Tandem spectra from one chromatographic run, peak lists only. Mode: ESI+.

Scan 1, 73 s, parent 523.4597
207.0334 100.0
242.1469 90.6
271.0546 70.5
300.1160 46.8
266.1464 29.5
268.0530 26.1
505.0234 23.9
297.0223 19.8
280.0504 5.2
299.1430 4.6

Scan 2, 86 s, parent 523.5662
242.9283 100.0
299.1089 72.9
411.7719 67.5
462.9760 62.0
151.0534 32.5
437.0222 31.5
304.0571 30.9
488.0216 28.9
506.4241 9.2
463.7345 6.3

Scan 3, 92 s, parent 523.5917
240.9805 100.0
330.8538 89.0
478.1779 79.5
243.0844 76.9
238.1157 64.0
507.1437 57.2
241.9905 53.9
280.2094 48.6
485.9283 44.7
283.1467 36.7

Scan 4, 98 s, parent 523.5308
505.3358 100.0
282.1552 95.9
521.2720 75.2
193.8970 43.8
225.9593 34.4
242.0843 29.3
436.8641 19.0
237.2083 15.3
299.1120 9.6

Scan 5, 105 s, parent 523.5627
281.0218 100.0
151.1467 65.0
266.0533 35.8
507.2103 34.7
448.8974 26.8
501.4588 18.2
504.5211 15.7
300.1048 4.1

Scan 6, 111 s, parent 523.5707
476.8035 100.0
280.1469 88.6
271.1468 75.9
299.1152 55.7
507.2825 41.0
463.8035 37.9
303.9697 29.8
225.2083 21.6
241.9857 15.3
429.8613 9.5

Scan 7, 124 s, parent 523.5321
240.2094 100.0
224.8659 64.0
269.9902 45.5
283.8929 27.5
298.1142 22.5
459.0841 19.9
496.3964 14.6
505.3024 14.4
409.9236 11.4
300.1369 5.4

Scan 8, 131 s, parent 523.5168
228.8656 100.0
241.0004 81.9
284.0841 46.1
520.3345 42.4
299.1452 26.5
453.0221 18.3

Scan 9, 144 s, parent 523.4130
152.0210 100.0
225.0729 14.2

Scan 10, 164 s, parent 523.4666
504.3352 100.0
282.0526 35.5
242.1138 26.6
463.8658 24.0
464.8599 10.1
243.1359 4.6

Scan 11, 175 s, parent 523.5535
255.7719 100.0
437.0221 51.9
314.1470 46.3
507.2090 43.9
317.0538 37.7
247.7722 29.4
263.1776 27.1
268.1779 26.9
387.8049 23.5
324.8954 22.2

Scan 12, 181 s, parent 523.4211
240.9594 100.0
437.9926 80.4
207.2095 79.3
282.1780 62.6
269.0528 52.5
485.8763 33.8
461.8700 27.3
477.9915 20.2
446.9580 17.5
304.7074 15.2

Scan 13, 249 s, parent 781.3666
523.2728 100.0
497.0448 62.7
225.9229 62.2
519.0219 60.0
761.7096 45.4
614.9908 42.8
736.3675 40.9
737.3348 34.2
549.1785 29.4
376.9280 28.7

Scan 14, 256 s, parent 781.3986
717.3005 100.0
523.3134 75.6
716.8044 72.8
647.1616 52.7
745.9279 45.3
746.7418 40.7
441.6779 33.8
762.1154 32.1
604.3339 29.6
764.2149 28.3

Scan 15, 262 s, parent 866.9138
720.3669 100.0
721.4297 85.0
704.4431 80.5
705.3117 74.1
396.1343 64.9
722.3034 58.4
560.2791 34.1
707.3031 26.2
723.3178 26.1
706.2958 25.7

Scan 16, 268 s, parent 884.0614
882.4640 100.0
866.4788 28.5
867.4761 17.4
738.4092 9.3
722.4312 8.4
414.1422 7.4
737.3694 6.8
723.4445 6.4
721.4150 5.8
412.1339 5.5

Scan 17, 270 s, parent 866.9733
722.3801 100.0
721.4798 88.1
720.3488 77.5
705.2539 40.9
397.0543 39.9
380.0757 38.2
507.1185 31.8
704.2397 30.2
706.3391 27.6
837.1990 26.5

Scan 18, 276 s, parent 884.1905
882.4562 100.0
738.3402 92.8
722.3858 78.6
414.1499 67.1
739.3472 47.6
723.3818 43.8
866.4352 29.2
415.1451 19.3
724.4197 15.7
738.5275 14.8

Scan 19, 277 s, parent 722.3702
576.2457 100.0
414.1123 91.6
577.3046 34.6
720.3037 28.7
415.1293 23.7
722.3654 15.8
396.1187 10.7
669.1161 9.7
578.3602 6.7
397.0531 6.6

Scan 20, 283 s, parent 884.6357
866.4785 100.0
867.4614 56.2
722.3784 48.4
739.3611 48.0
414.1033 39.6
738.3279 33.4
868.4455 21.4
724.4379 20.7
723.3630 17.4
740.1840 14.3

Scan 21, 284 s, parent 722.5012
704.3885 100.0
414.1188 72.2
578.1785 65.0
705.1682 51.9
576.3260 50.3
413.1156 39.8
495.9594 36.0
319.8031 35.5
591.0889 34.7
685.1032 31.2

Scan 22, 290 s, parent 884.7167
380.1304 100.0
866.5384 48.7
838.1425 26.4
722.4575 25.8
865.4844 22.0
738.3926 21.9
380.9754 21.8
378.1007 20.2
739.2573 19.0
865.8370 16.0

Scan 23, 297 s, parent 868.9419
706.4297 100.0
722.4020 92.7
723.3844 67.5
398.1711 64.8
707.4122 60.1
399.1693 32.0
708.3920 21.9
724.3981 17.3
725.4292 8.1
722.6754 6.2

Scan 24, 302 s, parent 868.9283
722.4517 100.0
706.4296 83.7
723.4046 79.7
707.4283 70.6
398.1525 44.5
708.4057 18.8
724.4116 15.0
399.1374 11.4
866.6205 9.6
709.3546 5.7

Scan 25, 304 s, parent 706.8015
560.2476 100.0
398.1432 97.9
561.2435 46.6
399.0882 18.0
562.2724 9.6
399.2298 5.9
380.2761 4.2

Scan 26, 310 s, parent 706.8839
560.2926 100.0
398.1474 82.8
399.1908 24.3
561.2313 23.2
688.4800 10.4
562.2903 7.4
606.7393 5.3
290.9476 5.2
572.0219 5.2
380.0719 4.6

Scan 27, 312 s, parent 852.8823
706.3579 100.0
707.3276 85.0
835.2049 17.5
798.5496 15.6
709.2050 15.2
815.0269 13.4
608.9600 11.6
528.9301 11.1
708.3369 10.9
833.8030 10.2

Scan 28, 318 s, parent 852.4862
706.4423 100.0
850.4467 71.9
836.0436 62.3
707.2864 46.6
805.7181 44.5
410.0532 44.3
398.3394 43.0
486.0829 40.3
834.1282 39.9
380.2668 34.5

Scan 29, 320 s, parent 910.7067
485.1103 100.0
380.0335 64.1
850.4900 50.7
685.1782 50.4
765.2323 50.2
722.3649 42.3
850.6840 42.2
891.4240 42.0
851.5306 39.3
629.0844 38.1

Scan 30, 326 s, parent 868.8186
706.3739 100.0
722.3554 86.2
398.0970 59.4
723.3634 53.9
707.3629 45.2
399.1414 19.2
708.4395 17.6
726.4593 10.0
830.7415 9.6
561.0912 8.7

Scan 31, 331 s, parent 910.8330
748.4440 100.0
764.3713 93.6
765.3644 91.6
749.4094 82.8
850.4639 67.1
766.4468 46.1
399.0865 45.0
398.2196 41.2
764.5406 37.9
851.4423 35.7

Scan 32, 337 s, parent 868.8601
706.3035 100.0
707.4592 93.7
398.1483 70.8
399.2413 60.4
723.3039 48.1
722.3933 47.0
706.5355 40.9
428.1801 24.9
723.5027 24.4
724.4506 20.6

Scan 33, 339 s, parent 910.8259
892.8541 100.0
749.3173 56.7
748.4374 52.1
855.0536 44.2
877.1158 44.0
900.5532 43.5
765.3975 41.2
494.8968 39.7
766.3031 38.6
892.0978 37.8

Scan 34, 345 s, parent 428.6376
150.0979 100.0
410.0945 66.7
395.9879 62.5
204.0409 58.0
176.0012 30.5
411.1543 25.0
398.1279 22.6
284.0847 20.2
250.9710 18.9
268.0128 18.4

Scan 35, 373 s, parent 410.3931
150.0162 100.0
393.0842 63.7
392.0754 30.6
203.9929 18.9
164.1156 17.7
267.0848 14.3
358.0218 12.5
150.9084 11.9
366.0211 8.2
392.7715 7.8

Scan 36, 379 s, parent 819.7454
544.7950 100.0
376.2093 97.5
784.1526 86.8
777.3029 79.3
463.0222 78.7
597.2094 74.2
734.9286 63.2
723.8036 55.9
773.1154 55.7
606.9910 53.2

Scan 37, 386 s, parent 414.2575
396.0898 100.0
204.0248 58.0
382.1631 39.6
149.9899 31.3
397.0230 19.9
397.2285 18.5
178.0710 17.7
211.0797 17.2
151.0662 17.0
395.1645 11.4

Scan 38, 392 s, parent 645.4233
465.0675 100.0
626.0494 94.9
467.2343 73.0
205.1468 56.4
628.3885 50.0
543.1783 45.9
439.6824 44.1
423.0850 42.4
601.2716 41.7
267.8340 37.4

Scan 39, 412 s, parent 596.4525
479.1017 100.0
536.1743 71.3
419.0755 62.3
436.9901 24.6
420.0601 24.5
480.1171 20.5
497.0759 17.9
359.0120 16.8
438.0891 15.5
435.9812 14.9

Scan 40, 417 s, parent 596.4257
419.1978 100.0
362.9281 71.6
479.3296 55.6
561.1593 52.9
536.2167 50.0
480.1057 45.2
552.0529 35.4
532.0220 29.6
577.2610 29.5
314.0219 29.2

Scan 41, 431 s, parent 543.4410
290.9905 100.0
335.7400 71.3
335.3432 33.7
336.1412 13.8
334.8511 10.6
291.9777 10.1
308.8441 9.2
312.0442 8.9
314.0814 8.8
312.2899 8.4

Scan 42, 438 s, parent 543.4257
458.2405 100.0
525.0118 71.6
481.0217 61.0
335.6584 56.5
524.1191 53.9
484.0409 52.0
511.3030 46.2
291.9274 45.6
334.3023 43.8
526.1754 41.7

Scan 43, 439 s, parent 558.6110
306.8412 100.0
358.0530 53.9
539.4281 52.4
425.9807 49.2
371.1157 47.0
540.4908 46.3
307.8268 43.8
415.8970 43.3
499.0530 43.0
395.0252 42.5

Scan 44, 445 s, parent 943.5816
483.0976 100.0
481.0885 51.2
484.1134 25.7
482.1324 24.3

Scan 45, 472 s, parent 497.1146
415.9604 100.0
478.2096 91.6
457.1451 66.8
366.9280 49.0
253.9593 36.6
300.9279 34.8
416.9633 34.2
477.8978 33.3
183.0538 31.0
294.9278 26.8

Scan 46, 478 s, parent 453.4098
354.9840 100.0
187.0259 81.0
211.9833 51.0
227.0736 22.2
213.0270 17.6
356.1108 17.2
355.9255 16.8
188.0470 13.0
228.8686 12.9
225.9048 11.8

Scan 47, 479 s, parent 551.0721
411.0878 100.0
375.1300 47.7
531.2509 36.0
393.1800 34.7
412.2036 25.2
532.1921 16.4
394.0695 15.0
531.0596 14.9
376.1047 14.9
247.0532 11.1

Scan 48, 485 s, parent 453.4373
418.0532 100.0
187.9761 98.6
130.0528 81.5
157.0845 79.4
215.0988 74.7
434.7409 73.5
375.1520 73.1
225.9592 70.5
355.1974 69.3
332.7717 59.8

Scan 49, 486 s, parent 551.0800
411.1978 100.0
440.1453 53.7
531.1129 44.9
379.8349 40.8
474.8662 38.3
498.0222 34.7
420.9904 33.6
410.0259 33.3
409.7093 29.3
396.0537 25.4

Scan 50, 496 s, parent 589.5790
375.1036 100.0
411.1414 67.0
160.9768 64.4
393.0721 33.7
202.8878 32.1
542.9294 13.8
569.5229 13.5
571.2427 11.1
267.0074 10.9
552.1948 10.7

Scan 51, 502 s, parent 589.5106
572.3567 100.0
317.1422 86.7
570.2264 78.9
457.2095 69.3
567.9597 66.1
375.1054 60.6
276.9591 51.8
526.0573 50.0
527.8849 49.4
498.2407 47.7

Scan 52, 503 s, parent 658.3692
640.3613 100.0
320.1435 65.5
616.0535 64.0
639.3551 57.7
642.2726 57.6
525.9928 56.8
520.9904 53.4
373.7128 52.1
575.4036 51.4
337.8661 48.9

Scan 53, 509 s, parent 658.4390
325.0526 100.0
333.9075 28.6
326.1303 28.1
640.1747 19.8
461.1319 18.8
599.2098 16.3
642.3104 15.4
595.2418 13.0
357.1158 12.9
561.2031 11.2

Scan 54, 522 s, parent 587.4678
569.2305 100.0
570.2711 31.2
571.2466 27.4
320.1011 22.8
551.2621 21.6
553.2726 7.1
552.2821 7.0
568.2521 6.2
322.0857 5.6
250.9989 5.2

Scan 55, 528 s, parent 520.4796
183.9227 100.0
502.1084 56.4
503.1050 20.5
502.2901 13.2
503.3305 7.0
184.9438 5.2
398.8343 4.3

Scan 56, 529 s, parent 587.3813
569.1761 100.0
570.9283 54.5
569.3035 41.9
582.8043 39.9
504.9334 38.6
396.3656 35.5
568.1172 31.5
568.3724 30.0
424.0540 27.9
313.8032 27.5

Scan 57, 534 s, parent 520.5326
502.1867 100.0
183.9379 26.0
503.1602 20.4

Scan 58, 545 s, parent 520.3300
502.1320 100.0
183.9659 31.1
437.0013 20.9
438.0062 20.8
503.2198 20.8
488.9594 15.5
422.1784 14.7
332.9288 13.7
418.8328 13.2
266.0220 12.5

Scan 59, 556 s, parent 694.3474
373.9417 100.0
374.9607 51.3
493.0827 35.4
611.1661 22.2
647.3229 15.8
676.2292 11.7
676.4604 11.6
375.9157 10.6
675.1516 10.2
396.8816 10.2

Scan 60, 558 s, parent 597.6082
168.9712 100.0
169.9692 16.6
578.1827 15.4
396.1586 14.7
517.0972 12.8
525.1782 12.2
393.1722 11.0
279.0344 10.8
479.2406 10.5
563.2850 10.3

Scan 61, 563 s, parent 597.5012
168.9505 100.0
298.1801 65.5
515.0049 61.2
567.2406 60.9
434.9291 41.3
503.2093 39.4
521.2717 32.6
535.0222 31.1
560.3360 30.0
332.8344 27.7

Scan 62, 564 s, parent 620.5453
603.2590 100.0
604.3090 91.1
602.1800 57.4
577.9933 39.0
499.1146 34.5
432.2095 33.8
484.9962 32.2
500.2619 26.7
618.3341 23.5
476.1782 23.2

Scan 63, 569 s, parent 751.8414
631.3669 100.0
735.3514 97.7
464.8000 97.1
733.4451 89.5
732.1741 75.7
713.9597 73.2
464.0843 67.3
489.1171 66.7
693.3784 65.9
551.3044 65.0

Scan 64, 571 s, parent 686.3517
353.1417 100.0
667.3017 47.9
479.9941 16.7
605.3364 16.4
628.1037 15.6
603.8035 15.4
347.8658 14.6
669.3067 14.2
619.9691 14.1
553.0831 13.9

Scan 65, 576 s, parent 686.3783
667.3192 100.0
353.0045 55.2
363.8343 44.1
591.1542 38.9
312.1773 36.7
497.8344 36.6
273.0435 35.2
517.7729 35.1
668.2216 32.2
482.3032 27.2

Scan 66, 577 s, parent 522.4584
504.1795 100.0
505.1521 43.4
183.9538 43.4
400.9379 7.8
207.1306 6.7
441.3117 4.4
439.0855 4.2
358.8671 4.1

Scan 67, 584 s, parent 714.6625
326.2346 100.0
698.3442 41.2
436.1200 20.1
458.9281 16.0
614.2098 15.1
696.4975 13.7
378.8628 13.4
630.9606 12.5
684.1782 12.4
627.9948 12.0

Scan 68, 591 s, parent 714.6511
695.3448 100.0
419.9330 41.2
527.2612 38.3
698.4156 36.8
208.1153 34.9
293.0178 34.0
285.0219 30.4
656.0222 29.5
632.1160 29.1
589.2719 29.1

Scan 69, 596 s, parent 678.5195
661.3306 100.0
291.0472 17.8
662.2734 15.3
662.4291 9.7
573.1687 8.2
617.1932 5.6
425.0498 5.4
535.2328 4.3
317.2118 4.2
636.1470 4.2

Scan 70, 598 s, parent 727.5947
641.2503 100.0
463.1411 53.5
479.0215 49.6
249.0499 43.6
287.0764 35.3
642.2383 34.6
645.1306 32.6
315.0481 32.3
697.1926 30.9
331.0961 30.6

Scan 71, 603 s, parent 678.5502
661.2850 100.0
649.2742 28.9
662.1532 28.5
659.4153 28.4
356.9306 26.2
395.0459 17.1
647.3181 17.1
536.3657 17.0
545.1469 16.8
633.4203 16.5

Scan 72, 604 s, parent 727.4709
682.2300 100.0
708.3671 72.7
262.9909 71.8
641.1650 63.1
709.2924 60.1
710.3421 59.1
645.0186 58.5
710.6007 54.9
642.2125 52.6
429.4605 47.9

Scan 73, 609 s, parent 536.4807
518.2480 100.0
519.1733 48.5
518.4312 34.4
506.0022 25.7
183.9838 24.8
466.8661 23.9
380.8654 22.1
451.1782 19.2
517.1781 19.1
303.0843 19.0

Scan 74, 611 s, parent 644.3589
627.3411 100.0
459.0434 95.4
642.5101 71.7
626.9725 65.8
561.0287 64.9
563.0643 51.2
261.8349 48.9
562.0253 48.1
249.0791 47.3
433.0288 45.8

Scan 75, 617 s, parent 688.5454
671.3638 100.0
503.1074 27.2
264.9539 15.7
627.5190 12.5
672.4489 11.3
547.3032 10.6
607.0209 10.3
669.2813 9.6
222.0087 8.6
431.0832 8.2

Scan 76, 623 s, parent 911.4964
467.0989 100.0
468.0745 25.8
465.0854 15.3
466.0856 6.6
469.0996 4.7

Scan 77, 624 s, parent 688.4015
686.4832 100.0
406.0866 12.7
407.0855 6.6
392.0331 6.6
393.0183 5.8

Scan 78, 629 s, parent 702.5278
685.3430 100.0
686.3425 31.8
684.2788 25.9
683.2898 23.6
477.1056 23.3
503.0896 21.9
684.4209 16.1
618.7404 13.3
403.9633 12.4
597.3698 12.2

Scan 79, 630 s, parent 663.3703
551.1906 100.0
607.2134 45.0
552.2364 40.7
608.2139 38.6
340.9333 37.5
647.1607 32.1
523.4664 31.5
410.1399 30.1
280.9383 24.2
353.0842 23.3

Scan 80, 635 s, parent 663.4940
607.4000 100.0
661.5239 74.3
574.1379 56.7
264.9283 54.1
454.0349 47.8
410.1318 45.0
250.9133 44.0
551.2065 43.9
495.0967 40.7
644.4212 35.0

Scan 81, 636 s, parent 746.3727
547.1669 100.0
729.4387 27.4
548.0944 19.3
300.9909 15.0
589.4086 14.6
685.2738 13.2
264.9325 12.4
686.0537 11.7
665.3904 10.3
728.4769 9.9

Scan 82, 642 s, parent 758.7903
739.4922 100.0
742.3732 87.2
742.8696 81.7
533.9595 72.6
677.2390 67.7
741.3008 64.5
739.1672 61.9
727.5762 61.8
698.1085 59.7
536.1168 56.6

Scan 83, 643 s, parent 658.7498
459.0446 100.0
641.3818 39.0
460.0594 10.8
642.3594 6.1
414.9121 6.0
642.1747 5.8
415.9970 5.7
441.0612 5.4
640.5150 5.2
371.0093 4.2

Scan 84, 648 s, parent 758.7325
677.2025 100.0
525.9779 79.7
741.3571 76.0
466.1248 61.6
739.4185 56.6
676.2602 42.7
565.0529 38.7
477.2008 37.4
724.3845 36.2
440.9856 33.2

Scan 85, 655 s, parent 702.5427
685.3535 100.0
503.1179 22.9
686.2805 20.3
686.4521 8.3
308.9513 5.1
314.9314 4.9
683.2988 4.2
603.2012 4.2

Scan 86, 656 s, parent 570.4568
553.2217 100.0
371.0460 63.7
488.6670 18.8
552.6760 15.5
554.2563 15.2
525.1061 12.3
553.9834 10.7
451.1157 8.9
314.7138 7.3
496.4596 7.2

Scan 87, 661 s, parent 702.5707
685.4238 100.0
686.3851 83.8
405.9906 80.4
683.2886 75.7
465.2277 65.7
373.0259 44.7
264.2441 44.4
396.9294 42.5
203.8658 40.0
693.3036 39.5

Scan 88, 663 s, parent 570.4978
553.2523 100.0
554.1819 19.8
371.0548 19.4
271.0771 7.7
553.7800 4.5
509.1821 4.5
315.1050 4.4
551.0549 4.3

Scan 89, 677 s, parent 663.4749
543.2390 100.0
544.2274 37.8
607.2969 18.6
523.2749 15.9
646.2966 10.5
563.2435 7.5
645.4084 7.2
491.1673 6.5
335.9767 6.2
490.3404 5.9

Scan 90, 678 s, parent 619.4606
499.1210 100.0
601.1417 55.6
500.2361 53.1
602.3213 36.2
600.3167 29.6
499.3267 21.4
603.2299 18.3
540.3386 15.6
599.9833 14.7
539.2816 13.9

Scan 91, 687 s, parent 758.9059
743.4846 100.0
675.2972 47.9
497.1555 44.6
593.1903 40.5
725.3970 39.8
488.8344 37.6
741.4668 37.5
742.9149 36.6
611.5226 35.1
493.0533 33.6

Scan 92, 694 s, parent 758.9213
675.2538 100.0
641.2103 87.6
486.9985 72.0
676.9617 68.2
740.6739 67.8
575.1782 64.3
587.1332 59.4
740.3778 54.4
329.0534 53.9
713.4028 53.0

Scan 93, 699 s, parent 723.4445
313.1142 100.0
705.4568 15.1
314.1009 11.4
721.4277 8.4
689.5093 4.9
688.3516 4.1

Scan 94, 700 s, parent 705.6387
313.1306 100.0
686.3843 18.8
314.1247 15.3
647.3664 14.3
604.2573 9.8
611.5846 9.3
422.8760 9.0
625.0082 8.8
645.4544 8.4
375.2254 8.0

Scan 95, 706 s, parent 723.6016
313.0793 100.0
705.3381 60.4
640.2212 57.6
642.0993 53.0
704.3220 50.0
479.0628 42.2
607.2428 42.2
706.5126 40.1
661.2382 38.9
639.1117 36.9

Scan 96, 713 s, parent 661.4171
381.1705 100.0
661.4251 80.7
645.2692 41.4
543.2286 30.0
644.3829 28.2
563.2822 21.0
642.4124 20.8
495.0374 20.2
551.1487 20.1
623.4194 19.6

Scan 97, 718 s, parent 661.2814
381.0963 100.0
644.3945 50.2
641.4089 49.8
601.4314 43.0
543.2189 38.2
525.3345 37.9
379.2009 37.2
643.2959 36.7
579.3723 35.2
531.2443 35.1

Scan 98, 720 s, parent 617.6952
537.1227 100.0
599.1671 98.2
535.2306 95.4
600.3113 63.8
536.9084 59.9
468.9213 55.9
536.1509 52.4
601.5209 47.8
220.0217 43.5
581.2410 42.6

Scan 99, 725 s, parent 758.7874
741.4570 100.0
283.0838 85.4
677.0806 46.4
740.8798 40.6
675.3841 37.3
617.5870 36.5
740.2344 33.3
533.4514 30.9
711.0527 30.5
264.7724 27.7

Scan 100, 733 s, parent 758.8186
401.1250 100.0
617.4249 70.8
757.3099 65.8
739.7120 58.1
676.1954 53.5
671.3145 48.0
717.8444 39.0
531.1242 38.9
469.0282 38.4
739.3448 37.9

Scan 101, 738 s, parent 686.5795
389.0527 100.0
641.3033 94.4
333.0133 92.0
391.0437 72.7
668.3896 72.3
335.0311 70.4
667.4121 51.1
669.2632 49.8
651.2941 48.9
545.2717 47.6

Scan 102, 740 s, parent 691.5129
673.4860 100.0
675.3856 86.9
394.0945 44.0
350.9734 41.4
674.2178 39.8
618.3483 38.7
608.1431 36.4
609.0894 35.6
426.1364 31.8
644.2398 31.0

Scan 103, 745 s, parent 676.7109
659.4253 100.0
658.3011 89.5
660.4721 68.5
508.2221 62.9
547.1016 61.9
619.3890 57.5
668.3032 54.7
632.4084 53.3
497.2086 52.9
348.8976 52.7

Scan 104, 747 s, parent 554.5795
537.2473 100.0
474.1103 31.4
327.0026 30.7
535.1996 27.5
538.2412 26.3
536.3071 20.8
283.1041 20.8
357.9081 19.7
311.2617 16.0
371.1160 15.5

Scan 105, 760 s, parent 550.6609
294.1181 100.0
295.1030 16.8
300.0531 12.6
532.3563 8.7
533.2556 6.9
377.1115 5.4

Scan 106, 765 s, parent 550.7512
294.1396 100.0
477.1196 30.9
300.0977 24.4
295.0992 16.8
532.1383 16.7
479.1164 16.4
478.1315 16.1
371.0544 11.8
282.1335 8.4
268.2395 8.3

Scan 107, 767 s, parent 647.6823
629.3057 100.0
628.4227 90.7
441.2100 61.0
611.3369 58.5
463.2397 44.2
631.6484 40.6
629.4935 38.5
630.4194 31.7
601.2328 29.0
589.3489 24.5

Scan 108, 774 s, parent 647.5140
645.4087 100.0
630.3784 22.5
361.0457 8.7
564.9642 8.5
629.1629 7.4
629.4576 7.3
565.7731 7.2
527.1385 6.9
438.1161 6.8
407.0844 6.5

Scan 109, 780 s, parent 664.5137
380.1027 100.0
645.3377 39.8
608.2327 38.0
582.9969 31.7
496.1440 26.5
392.1359 19.3
519.3311 18.3
584.0873 16.7
407.0518 16.7
467.0785 15.1

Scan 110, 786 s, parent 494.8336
270.2428 100.0
477.2029 18.2
476.0224 16.7
298.1783 16.0
242.2403 14.6
449.0529 12.0
381.1155 10.2
433.0216 9.2
270.9908 9.0
408.9905 8.3

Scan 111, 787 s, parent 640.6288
283.1586 100.0
557.1110 16.9
623.3626 16.6
284.0448 11.7
311.0939 9.4
531.9905 7.2
608.0849 7.1
595.1017 6.7
539.0547 6.6
556.7091 6.4

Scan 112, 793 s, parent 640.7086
283.1282 100.0
284.1205 39.9
557.1005 35.1
362.0871 30.5
623.2955 24.5
253.7721 19.7
311.1436 17.8
477.0491 16.5
328.8906 16.0
427.0533 15.3

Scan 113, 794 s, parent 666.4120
353.0233 100.0
409.1650 43.0
373.0545 34.2
583.2139 30.4
647.4440 29.5
391.1624 16.9
509.3031 16.7
390.9476 14.7
283.0311 14.6
585.1941 14.0

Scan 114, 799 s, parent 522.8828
298.2071 100.0
270.1468 79.5
299.1953 26.0
271.1760 12.9
296.3320 4.5

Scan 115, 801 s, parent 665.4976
631.3987 100.0
384.9891 86.8
552.2346 69.3
407.0364 59.7
351.0382 59.6
316.9030 52.2
608.2984 48.9
352.9841 45.8
328.9284 45.6
407.9697 43.5

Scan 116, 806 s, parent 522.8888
298.2459 100.0
270.2534 54.1
299.1651 16.4
338.9775 11.4
396.4301 9.7
271.1184 9.5
282.9699 6.5
378.0219 5.6
381.0363 5.5
477.2404 4.9

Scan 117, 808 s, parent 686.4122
348.8926 100.0
515.2397 46.5
404.9997 39.6
599.4550 39.3
619.3846 38.3
427.0417 37.8
458.9882 37.8
669.2872 35.5
640.2385 34.3
642.8641 32.9

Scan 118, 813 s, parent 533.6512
266.8972 100.0
515.1001 96.4
475.2095 64.2
314.0217 57.6
489.1331 55.9
339.2180 47.8
276.8457 46.3
251.0531 45.5
516.5842 42.8
413.0846 39.5

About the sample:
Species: Fungi
Instrument: amaZon X
Preparation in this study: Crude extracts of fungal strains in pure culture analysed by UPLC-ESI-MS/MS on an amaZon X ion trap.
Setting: root endosphere isolate
Method: UPLC-ESI-MS/MS, amaZon X
Material: crude extract of pure fungal culture
Data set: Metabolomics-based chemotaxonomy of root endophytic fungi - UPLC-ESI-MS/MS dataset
